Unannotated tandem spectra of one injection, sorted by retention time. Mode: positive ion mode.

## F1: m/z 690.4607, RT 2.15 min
strong (>30%): 259.168 527.202 630.301 690.462
medium (5-30%): 104.104 496.327 543.295 599.356 617.392 655.420

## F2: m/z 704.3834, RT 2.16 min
strong (>30%): 510.354
medium (5-30%): 184.074 195.037 704.388
weak (<5%): 492.346

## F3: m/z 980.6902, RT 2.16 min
strong (>30%): 532.322 532.346 980.695
medium (5-30%): 473.258 544.345
weak (<5%): 450.352 530.344

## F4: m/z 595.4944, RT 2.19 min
strong (>30%): 559.470 560.471 577.482 595.488
medium (5-30%): 279.232 375.360 391.353 405.370 435.346 542.459

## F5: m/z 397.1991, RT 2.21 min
strong (>30%): 119.086 352.319 397.199
medium (5-30%): 135.083 149.025 150.029 196.126 197.133 296.195 335.301

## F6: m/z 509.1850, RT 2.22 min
strong (>30%): 509.185
medium (5-30%): 104.108 184.076 223.056 279.116 321.024 335.180 397.059 453.122
weak (<5%): 215.142

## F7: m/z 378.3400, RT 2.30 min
strong (>30%): 195.124 196.127 239.202 255.228 279.094 318.218 361.301
medium (5-30%): 89.061 133.086 361.187

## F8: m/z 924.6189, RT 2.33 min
strong (>30%): 377.327 394.352
medium (5-30%): 195.121 217.019 411.042 411.065 412.053 531.267 924.606
weak (<5%): 668.286

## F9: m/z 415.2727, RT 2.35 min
strong (>30%): 295.195
medium (5-30%): 313.206 355.216 373.230
weak (<5%): 119.086 296.203 303.085 331.206

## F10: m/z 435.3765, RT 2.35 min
strong (>30%): 417.340 435.373
medium (5-30%): 59.064 195.031 293.250 377.202 399.325
weak (<5%): 149.132 223.166 377.183

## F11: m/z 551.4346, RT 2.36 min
strong (>30%): 295.196 313.209 534.291 551.436
medium (5-30%): 119.086 120.090 237.170 238.165 310.136 414.197

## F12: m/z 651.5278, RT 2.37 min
strong (>30%): 651.533
medium (5-30%): 59.063 184.074 185.081 395.070 607.384
weak (<5%): 457.335 489.216 593.493 607.416

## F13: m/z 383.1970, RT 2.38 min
strong (>30%): 383.200
medium (5-30%): 119.086 301.213
weak (<5%): 83.050 147.117 159.021 211.052 283.146 323.173 327.138

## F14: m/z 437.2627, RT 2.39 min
strong (>30%): 295.195 377.196 395.211 437.256
medium (5-30%): 59.063 256.961 265.254 313.203 357.295 402.280

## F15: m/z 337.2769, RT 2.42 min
strong (>30%): 279.093
medium (5-30%): 59.062 201.047 245.227 277.039
weak (<5%): 195.036 216.949 216.968 217.003 281.134

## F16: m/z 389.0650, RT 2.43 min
strong (>30%): 195.036
medium (5-30%): 116.968 371.054 389.066
weak (<5%): 134.979

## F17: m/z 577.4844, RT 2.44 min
strong (>30%): 577.479
medium (5-30%): 119.086 435.344 532.275 541.458 559.470
weak (<5%): 195.036 375.361 391.357 398.202

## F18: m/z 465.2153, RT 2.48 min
strong (>30%): 220.126 235.148 331.147
medium (5-30%): 195.035 223.149 236.153 251.143 281.116 361.211 405.220

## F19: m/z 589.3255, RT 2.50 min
strong (>30%): 589.324
medium (5-30%): 59.063
weak (<5%): 395.070 488.276 531.270 547.357 571.438 572.421 572.478 587.432

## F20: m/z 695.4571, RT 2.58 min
strong (>30%): 554.334 580.536 695.466
medium (5-30%): 104.109 262.080 412.044 562.325 635.196 635.431 635.455

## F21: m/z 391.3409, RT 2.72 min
strong (>30%): 149.024 195.123
medium (5-30%): 89.061 133.084 151.094 167.035 177.110 195.040 251.045 331.054

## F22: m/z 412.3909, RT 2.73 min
strong (>30%): 59.063 412.391
medium (5-30%): 217.016 218.023 293.002 353.269
weak (<5%): 100.110 232.982

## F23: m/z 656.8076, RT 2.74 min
strong (>30%): 583.247 639.309
medium (5-30%): 527.187 581.242 582.244 637.304 640.310 656.809
weak (<5%): 525.183 526.185

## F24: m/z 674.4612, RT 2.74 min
strong (>30%): 323.184 489.247 527.300 545.308 674.456
medium (5-30%): 267.124 415.171 433.188 471.235 601.374

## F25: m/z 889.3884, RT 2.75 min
strong (>30%): 253.090
medium (5-30%): 59.062 195.036 695.356 889.393

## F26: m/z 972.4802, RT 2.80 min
strong (>30%): 637.305
medium (5-30%): 581.244 654.330 972.483
weak (<5%): 525.179

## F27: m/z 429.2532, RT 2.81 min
strong (>30%): 295.194 429.251
medium (5-30%): 313.204 369.230
weak (<5%): 309.215 331.223

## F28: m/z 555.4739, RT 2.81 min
strong (>30%): 555.470
medium (5-30%): 59.063 356.077 371.096 372.106 451.236 497.246 497.275
weak (<5%): 266.993 421.187

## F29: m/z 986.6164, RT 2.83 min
strong (>30%): 637.301 638.310 639.308 655.336 656.337
medium (5-30%): 582.237 583.239 654.330 654.351 986.613

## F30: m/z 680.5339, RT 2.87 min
strong (>30%): 313.273 314.275 315.277 331.285 332.288 333.290 348.313 349.318 350.259 515.398

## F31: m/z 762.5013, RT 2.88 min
strong (>30%): 432.226 762.500
medium (5-30%): 295.194 369.231 700.514
weak (<5%): 313.203 387.243 450.228 626.467 699.491

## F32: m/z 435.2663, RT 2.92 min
strong (>30%): 353.267
medium (5-30%): 104.993 301.212 314.986 375.248 435.268
weak (<5%): 195.039 417.380

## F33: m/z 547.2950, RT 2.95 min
strong (>30%): 217.017 547.288
medium (5-30%): 353.254 427.017 487.039 487.140
weak (<5%): 59.063 445.039 488.275

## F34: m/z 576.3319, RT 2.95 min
strong (>30%): 119.086 531.270 576.335
medium (5-30%): 133.065 263.127 411.189 558.459 559.306
weak (<5%): 397.201 411.172

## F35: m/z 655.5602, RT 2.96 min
strong (>30%): 582.242 638.308 655.558
medium (5-30%): 59.063 526.181
weak (<5%): 325.274 337.024 469.116 581.247

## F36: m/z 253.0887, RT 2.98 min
strong (>30%): 59.063 116.968 195.036
medium (5-30%): 134.978 253.088
weak (<5%): 88.937 114.953 152.989

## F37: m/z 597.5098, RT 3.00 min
strong (>30%): 59.062 281.247 317.268 562.490 579.491
medium (5-30%): 299.259 544.477 561.482 580.509 597.516

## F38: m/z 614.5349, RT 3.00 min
strong (>30%): 281.246 299.256 317.268
medium (5-30%): 245.226 263.236 561.486 579.493 597.505 614.535
weak (<5%): 179.143

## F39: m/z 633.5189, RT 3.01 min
strong (>30%): 633.518
medium (5-30%): 59.063 195.036 353.203
weak (<5%): 337.196 553.241 571.242 587.220 597.326 616.168

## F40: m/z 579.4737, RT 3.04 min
strong (>30%): 579.480
medium (5-30%): 59.063 543.471 561.488
weak (<5%): 125.096 171.103 185.119 519.232 543.501 561.455

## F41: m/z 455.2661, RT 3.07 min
strong (>30%): 321.209 455.264
medium (5-30%): 339.219 395.246
weak (<5%): 261.109 335.223 397.320 419.377 420.346

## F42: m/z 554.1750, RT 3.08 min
strong (>30%): 355.070 371.100
medium (5-30%): 207.029 223.064 266.999 281.050 445.121 537.153 554.173
weak (<5%): 503.106

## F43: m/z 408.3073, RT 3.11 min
strong (>30%): 221.175 250.177 266.173 408.309
medium (5-30%): 81.020 178.120 195.123 206.151 362.298 406.293

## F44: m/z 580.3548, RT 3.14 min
strong (>30%): 195.036
medium (5-30%): 116.967 562.490 580.355

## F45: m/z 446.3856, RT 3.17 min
strong (>30%): 59.062 446.382
medium (5-30%): 60.066 165.090 281.247 369.218 386.240 429.273 429.334
weak (<5%): 299.268

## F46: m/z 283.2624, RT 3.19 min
strong (>30%): 114.962 227.088 265.253 283.261
medium (5-30%): 69.072 96.955 149.138 171.027 199.169 255.113

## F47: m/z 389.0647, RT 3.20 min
strong (>30%): 116.968 195.036
medium (5-30%): 371.054 389.064
weak (<5%): 134.978 152.990 329.011

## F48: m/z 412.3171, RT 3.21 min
strong (>30%): 275.257
medium (5-30%): 89.059 218.022 232.983 293.012 311.024 352.041 352.307 395.282 395.296

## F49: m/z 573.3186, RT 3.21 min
strong (>30%): 161.130 217.018 573.318
medium (5-30%): 119.084 133.103 195.034 379.270 379.283 439.256 555.453

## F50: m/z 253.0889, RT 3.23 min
strong (>30%): 59.063 116.968 195.037
medium (5-30%): 134.979
weak (<5%): 114.952 152.988

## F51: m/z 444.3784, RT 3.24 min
strong (>30%): 59.063 310.212 323.226 324.230 384.256
medium (5-30%): 100.112 309.213 341.236 342.233 383.278

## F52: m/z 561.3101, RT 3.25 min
strong (>30%): 217.018
medium (5-30%): 367.281 561.312
weak (<5%): 543.477

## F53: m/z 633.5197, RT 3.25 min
strong (>30%): 633.516
medium (5-30%): 59.063
weak (<5%): 299.151 339.251 356.069 439.310 439.354 532.217 573.282 616.160

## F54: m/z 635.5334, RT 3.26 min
strong (>30%): 635.529
medium (5-30%): 59.062 329.240 355.214 517.251
weak (<5%): 177.093 351.299 441.321 575.203 575.287

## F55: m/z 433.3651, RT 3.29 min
strong (>30%): 433.362
medium (5-30%): 119.085 195.031 239.099 373.244 415.347 415.379
weak (<5%): 217.015 341.297 367.282

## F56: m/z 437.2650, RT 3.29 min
strong (>30%): 59.062 437.270
medium (5-30%): 195.045 256.966 321.080 323.138 420.402

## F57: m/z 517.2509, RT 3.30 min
strong (>30%): 517.256
medium (5-30%): 232.973 232.991 250.988
weak (<5%): 59.063 148.892 250.996 323.232

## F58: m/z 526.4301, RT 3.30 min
strong (>30%): 327.201 406.227 509.400
medium (5-30%): 133.085 177.111 217.032 265.163 405.229 466.249 466.260

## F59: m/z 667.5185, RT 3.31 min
strong (>30%): 323.227 667.512
medium (5-30%): 309.212 327.221 341.235 383.243 607.494
weak (<5%): 323.260 324.227 367.282

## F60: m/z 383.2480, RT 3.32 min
strong (>30%): 323.228
medium (5-30%): 324.230 341.236 383.249
weak (<5%): 309.209

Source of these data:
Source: Homo sapiens
Sample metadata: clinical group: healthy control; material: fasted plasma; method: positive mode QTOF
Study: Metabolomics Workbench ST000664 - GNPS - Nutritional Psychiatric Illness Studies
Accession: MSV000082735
